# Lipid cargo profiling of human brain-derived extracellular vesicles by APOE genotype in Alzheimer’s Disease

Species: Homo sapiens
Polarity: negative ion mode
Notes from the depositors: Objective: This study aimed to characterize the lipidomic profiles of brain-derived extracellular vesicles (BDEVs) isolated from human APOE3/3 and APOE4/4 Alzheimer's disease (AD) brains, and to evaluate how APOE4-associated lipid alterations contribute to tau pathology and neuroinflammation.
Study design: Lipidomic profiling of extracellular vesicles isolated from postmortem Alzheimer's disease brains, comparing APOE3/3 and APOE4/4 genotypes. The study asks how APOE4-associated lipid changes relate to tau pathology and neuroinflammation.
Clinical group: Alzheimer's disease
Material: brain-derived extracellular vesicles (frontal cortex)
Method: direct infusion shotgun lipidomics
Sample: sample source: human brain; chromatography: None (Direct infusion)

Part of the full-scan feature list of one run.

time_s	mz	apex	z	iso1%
165	780.517	8.8e4	-	-
165	622.373	8.3e4	-	-
165	714.302	7.3e4	-	-
165	940.831	7.2e4	-	-
165	858.929	7.2e4	-	-
165	820.514	7.1e4	-	-
165	754.538	7.1e4	-	-
165	625.944	6.8e4	-	-
165	827.561	6.3e4	-	-
165	624.954	6.3e4	-	-
165	558.284	6.0e4	-	-
165	890.933	5.9e4	-	-
165	818.628	5.7e4	-	-
165	912.569	5.5e4	-	-
165	776.437	5.3e4	-	-
165	660.542	5.0e4	-	-
165	971.944	4.7e4	-	-
165	779.580	1.4e5	-	-
165	796.600	9.3e4	-	-
165	908.925	8.3e4	-	-
165	843.632	6.7e4	-	-
165	846.503	6.6e4	-	-
165	880.498	6.6e4	-	-
165	965.561	5.0e4	-	-
166	854.935	3.7e4	-	-
166	742.959	3.1e4	-	-
166	954.927	2.9e4	-	-
167	892.949	3.5e4	-	-
169	902.551	5.3e4	-	-
169	958.942	4.9e4	-	-
169	578.275	4.8e4	-	-
169	570.466	4.6e4	-	-
169	787.856	4.4e4	-	-
170	764.523	1.6e5	-	-
170	914.585	1.3e5	-	-
170	850.641	1.2e5	-	-
170	674.485	1.2e5	-	-
170	803.564	1.1e5	-	-
170	580.326	1.1e5	-	-
170	619.416	1.1e5	-	-
170	754.577	9.7e4	-	-
170	762.508	9.5e4	-	-
170	752.561	8.7e4	-	-
170	649.903	5.1e4	-	-
170	632.492	5.1e4	-	-
171	778.516	1.6e5	-	-
171	741.505	1.5e5	-	-
171	833.519	1.5e5	-	-
171	892.645	1.5e5	-	-
171	737.494	1.4e5	-	-
171	658.527	1.4e5	-	-
171	585.435	9.2e4	-	-
171	810.564	8.4e4	-	-
171	699.981	8.2e4	-	-
171	865.503	7.7e4	-	-
171	714.302	6.8e4	-	-
171	842.952	6.4e4	-	-
171	782.548	6.3e4	-	-
171	648.392	6.2e4	-	-
171	581.434	5.8e4	-	-
171	855.506	5.2e4	-	-
171	886.942	4.4e4	-	-
172	934.666	1.8e5	-	-
172	711.479	1.2e5	-	-
172	658.239	9.9e4	-	-
172	822.529	9.6e4	-	-
172	934.539	9.5e4	-	-
172	619.918	9.5e4	-	-
172	699.479	8.7e4	-	-
172	751.529	8.3e4	-	-
172	758.490	8.0e4	-	-
172	703.521	7.8e4	-	-
172	682.509	6.9e4	-	-
172	764.537	6.7e4	-	-
172	622.373	6.5e4	-	-
172	768.958	6.5e4	-	-
172	954.843	6.3e4	-	-
172	687.608	6.2e4	-	-
172	614.528	5.7e4	-	-
172	620.945	5.6e4	-	-
172	623.529	5.3e4	-	-
172	753.504	5.2e4	-	-
172	564.331	5.2e4	-	-
173	712.989	1.7e5	-	-
173	862.554	1.6e5	-	-
173	774.529	1.6e5	-	-
173	901.545	1.6e5	1	50
173	825.548	1.4e5	-	-
173	696.607	1.4e5	1	69
173	874.609	1.3e5	-	-
173	739.004	1.3e5	-	-
173	840.532	1.2e5	1	55
173	809.553	1.2e5	-	-
173	772.550	1.2e5	-	-
173	859.529	1.2e5	-	-
173	918.663	1.2e5	-	-
173	674.268	1.1e5	-	-
173	744.519	1.1e5	-	-
173	911.566	1.0e5	-	-
173	714.499	1.0e5	2	107
173	844.948	1.0e5	-	-
173	832.645	8.9e4	-	-
173	837.583	8.9e4	-	-
173	769.571	8.5e4	-	-
173	889.581	8.4e4	-	-
173	836.620	8.3e4	-	-
173	818.628	7.4e4	-	-
173	812.509	7.2e4	-	-
173	853.579	7.1e4	-	-
173	804.955	6.9e4	-	-
173	754.539	6.4e4	-	-
173	638.953	5.1e4	-	-
173	774.965	6.9e4	-	-
173	846.504	6.2e4	-	-
173	899.529	5.7e4	-	-
173	947.514	4.0e4	-	-
175	769.502	6.0e4	-	-
175	760.550	5.4e4	-	-
175	861.946	4.9e4	-	-
175	902.935	4.1e4	-	-
175	690.945	4.1e4	-	-
176	892.949	3.6e4	-	-
176	558.406	3.6e4	-	-
178	798.564	8.5e4	-	-
178	819.615	7.4e4	-	-
178	630.207	6.5e4	-	-
178	765.553	5.9e4	-	-
178	802.959	5.1e4	-	-
178	860.537	4.6e4	-	-
179	659.575	4.7e4	-	-
179	632.492	4.6e4	-	-
180	908.944	7.2e4	-	-
180	820.950	4.2e4	-	-
180	804.939	3.8e4	-	-
181	822.528	8.8e4	-	-
181	986.936	6.4e4	-	-
181	778.539	6.2e4	-	-
181	703.520	6.2e4	-	-
181	850.524	5.8e4	-	-
181	858.947	5.5e4	-	-
181	684.945	5.0e4	-	-
181	937.942	4.6e4	-	-
181	920.925	4.3e4	-	-
182	842.628	1.1e5	-	-
182	818.582	1.1e5	-	-
182	875.678	1.0e5	-	-
182	872.842	9.8e4	-	-
182	851.639	9.1e4	-	-
182	676.949	8.4e4	-	-
182	787.855	7.9e4	-	-
182	759.941	7.5e4	-	-
182	875.929	7.5e4	-	-
182	878.667	6.9e4	-	-
182	854.520	4.6e4	-	-
182	850.665	1.6e5	1	51
182	914.640	1.6e5	1	56
182	818.548	1.6e5	-	-
182	626.528	1.6e5	-	-
182	711.479	1.6e5	2	63
182	670.591	1.5e5	-	-
182	558.333	1.5e5	-	-
182	792.554	1.5e5	-	-
182	852.576	1.5e5	-	-
182	745.503	1.5e5	-	-
182	821.535	1.4e5	-	-
182	807.552	1.4e5	-	-
182	808.527	1.4e5	-	-
182	832.550	1.4e5	1	80
182	822.562	1.4e5	-	-
182	659.539	1.3e5	-	-
182	858.624	1.3e5	-	-
182	856.538	1.3e5	-	-
182	714.499	1.2e5	2	70
182	763.525	1.2e5	-	-
182	604.516	1.2e5	-	-
182	822.633	1.2e5	-	-
182	709.944	1.2e5	-	-
182	803.522	1.2e5	-	-
182	801.548	1.2e5	-	-
182	901.545	1.2e5	1	68
182	932.523	1.1e5	-	-
182	814.524	1.1e5	-	-
182	799.566	1.1e5	-	-
182	596.357	1.1e5	-	-
182	668.576	1.0e5	-	-
182	922.657	1.0e5	-	-
182	917.540	1.0e5	1	64
182	781.537	1.0e5	-	-
182	881.520	9.7e4	1	71
182	859.533	9.5e4	-	-
182	619.918	9.3e4	-	-
182	779.520	9.2e4	-	-
182	845.630	9.2e4	-	-
182	844.535	9.1e4	-	-
182	782.531	9.1e4	-	-
182	973.784	8.8e4	-	-
182	748.501	8.8e4	-	-
182	769.571	8.6e4	-	-
182	890.668	8.4e4	-	-
182	800.506	8.1e4	-	-
182	787.569	7.9e4	-	-
182	835.647	7.9e4	-	-
182	807.502	7.8e4	-	-
182	971.944	7.5e4	-	-
182	846.622	7.3e4	-	-
182	796.514	7.3e4	-	-
182	737.511	7.2e4	-	-
182	754.516	7.1e4	-	-
182	860.595	7.1e4	-	-
182	661.547	6.5e4	-	-
182	865.503	6.2e4	-	-
182	810.564	6.0e4	-	-
182	994.920	5.9e4	-	-
182	841.535	5.9e4	-	-
182	643.448	5.8e4	-	-
182	861.945	5.7e4	-	-
183	858.928	4.8e4	-	-
183	737.997	1.1e5	-	-
183	709.441	6.7e4	-	-
183	614.528	6.1e4	-	-
183	795.519	5.5e4	-	-
183	648.392	5.4e4	-	-
183	792.955	4.6e4	-	-
184	819.552	7.3e4	-	-
185	604.951	4.6e4	-	-
186	788.976	2.7e4	-	-
186	879.607	1.8e5	-	-
186	825.579	1.7e5	-	-
186	861.662	1.5e5	-	-
186	619.416	1.5e5	-	-
186	785.554	1.5e5	-	-
186	658.572	1.4e5	-	-
186	575.482	1.3e5	-	-
186	711.479	1.2e5	-	-
186	771.518	1.1e5	-	-
186	775.533	1.0e5	-	-
186	700.501	1.0e5	-	-
186	804.515	8.9e4	-	-
186	594.379	7.6e4	-	-
186	597.429	6.4e4	-	-
186	837.622	6.4e4	-	-
186	993.929	5.7e4	-	-
186	928.929	4.9e4	-	-
186	855.505	4.7e4	-	-
187	809.517	1.6e5	-	-
187	836.579	1.4e5	-	-
187	841.581	1.3e5	-	-
187	844.608	1.1e5	-	-
187	842.547	1.1e5	-	-
187	729.563	9.4e4	-	-
187	860.674	8.1e4	-	-
187	958.943	7.9e4	-	-
187	832.645	6.7e4	-	-
187	823.629	6.7e4	-	-
187	764.538	6.5e4	-	-
187	556.305	5.7e4	-	-
187	920.945	5.4e4	-	-
187	698.973	4.8e4	-	-
187	558.406	6.3e4	-	-
189	798.563	1.0e5	-	-
189	937.942	6.3e4	-	-
189	660.955	5.6e4	-	-
189	724.530	5.4e4	-	-
189	847.662	5.1e4	-	-
189	886.943	4.4e4	-	-
189	862.609	1.2e5	-	-
189	911.566	1.0e5	-	-
189	892.645	9.7e4	-	-
189	699.479	8.7e4	-	-
189	757.503	7.1e4	-	-
189	740.012	6.7e4	-	-
189	844.536	6.3e4	-	-
189	902.549	5.9e4	-	-
189	823.530	5.8e4	-	-
189	570.466	4.7e4	-	-
189	727.529	4.3e4	-	-
190	644.558	5.0e4	-	-
191	833.519	1.4e5	-	-
191	739.004	1.0e5	-	-
191	788.583	6.2e4	-	-
191	853.579	5.9e4	-	-
191	900.527	5.8e4	-	-
191	727.492	4.4e4	-	-
192	686.270	8.5e4	-	-
192	912.570	7.5e4	-	-
192	920.926	5.0e4	-	-
192	588.956	4.8e4	-	-
192	758.490	4.7e4	-	-
192	943.804	7.5e4	-	-
192	860.538	5.4e4	-	-
193	809.552	1.2e5	-	-
193	779.580	1.2e5	-	-
193	754.575	9.1e4	-	-
193	876.652	8.4e4	-	-
193	649.401	8.0e4	-	-
193	585.435	7.3e4	-	-
193	630.207	6.9e4	-	-
193	863.613	6.7e4	-	-
193	751.529	5.9e4	-	-
193	837.624	5.5e4	-	-
193	682.508	5.2e4	-	-
193	859.627	5.0e4	-	-
193	820.951	4.3e4	-	-
193	848.653	1.5e5	-	-
193	933.536	1.5e5	-	-
193	877.674	1.5e5	-	-
193	728.561	1.4e5	-	-
193	640.347	1.1e5	-	-
193	580.326	1.1e5	-	-
193	736.487	8.5e4	-	-
193	620.945	5.9e4	-	-
193	820.933	5.6e4	-	-
193	842.952	5.4e4	-	-
193	854.935	5.1e4	-	-
194	934.666	1.6e5	-	-
194	807.551	1.6e5	-	-
194	894.626	1.4e5	-	-
194	836.579	1.3e5	-	-
194	867.596	1.3e5	-	-
194	723.981	1.3e5	-	-
194	932.523	1.2e5	-	-
194	786.567	1.2e5	-	-
194	859.533	9.7e4	-	-
194	771.518	9.3e4	-	-
194	759.941	7.9e4	-	-
194	823.565	6.9e4	-	-
194	903.607	6.8e4	-	-
194	875.930	6.3e4	-	-
194	753.505	5.9e4	-	-
194	954.927	5.8e4	-	-
194	624.954	4.9e4	-	-
194	902.935	4.7e4	-	-
195	590.952	2.7e4	-	-
196	808.950	2.8e4	-	-
196	804.939	3.7e4	-	-
196	770.937	3.6e4	-	-
197	813.549	1.8e5	-	-
197	879.607	1.7e5	-	-
197	849.548	1.6e5	-	-
197	774.530	1.6e5	-	-
197	809.517	1.4e5	-	-
197	692.943	1.3e5	-	-
197	809.552	1.1e5	-	-
197	911.566	1.1e5	-	-
197	901.545	1.1e5	-	-
197	917.541	1.0e5	-	-
197	900.625	1.0e5	-	-
197	772.535	9.4e4	-	-
197	833.553	7.8e4	-	-
197	812.508	7.6e4	-	-
197	943.804	6.5e4	-	-
197	597.429	6.2e4	-	-
197	819.536	5.4e4	-	-
197	865.504	4.7e4	-	-
197	994.919	4.7e4	-	-
197	623.528	4.4e4	-	-
197	855.505	4.3e4	-	-
198	768.515	1.7e5	-	-
198	847.552	1.7e5	-	-
198	914.640	1.7e5	-	-
198	846.660	1.6e5	1	45
198	685.610	1.5e5	-	-
198	723.479	1.4e5	-	-
198	742.940	1.3e5	-	-
198	914.585	1.3e5	-	-
198	785.554	1.3e5	-	-
198	763.570	1.3e5	-	-
198	844.607	1.2e5	-	-
198	674.485	1.2e5	-	-
198	604.516	1.2e5	-	-
198	681.504	1.1e5	-	-
198	873.679	1.1e5	-	-
198	723.517	9.4e4	-	-
198	744.519	9.2e4	-	-
198	764.538	8.8e4	-	-
198	822.528	8.8e4	-	-
198	759.941	8.3e4	-	-
198	814.525	7.8e4	-	-
198	808.511	7.4e4	-	-
198	743.487	7.0e4	-	-
198	866.658	7.0e4	-	-
198	594.881	6.8e4	-	-
198	837.583	6.8e4	-	-
198	954.843	6.7e4	-	-
198	718.535	6.7e4	-	-
198	556.304	6.2e4	-	-
198	754.942	5.8e4	-	-
198	859.627	5.4e4	-	-
198	768.958	5.3e4	-	-
198	599.529	5.2e4	-	-
198	570.466	4.8e4	-	-
198	648.391	4.7e4	-	-
198	778.539	4.6e4	-	-
199	720.940	4.7e4	-	-
199	905.658	1.6e5	-	-
199	867.596	1.1e5	-	-
199	667.945	8.9e4	-	-
199	752.558	8.0e4	-	-
199	762.506	7.6e4	-	-
199	819.518	7.2e4	-	-
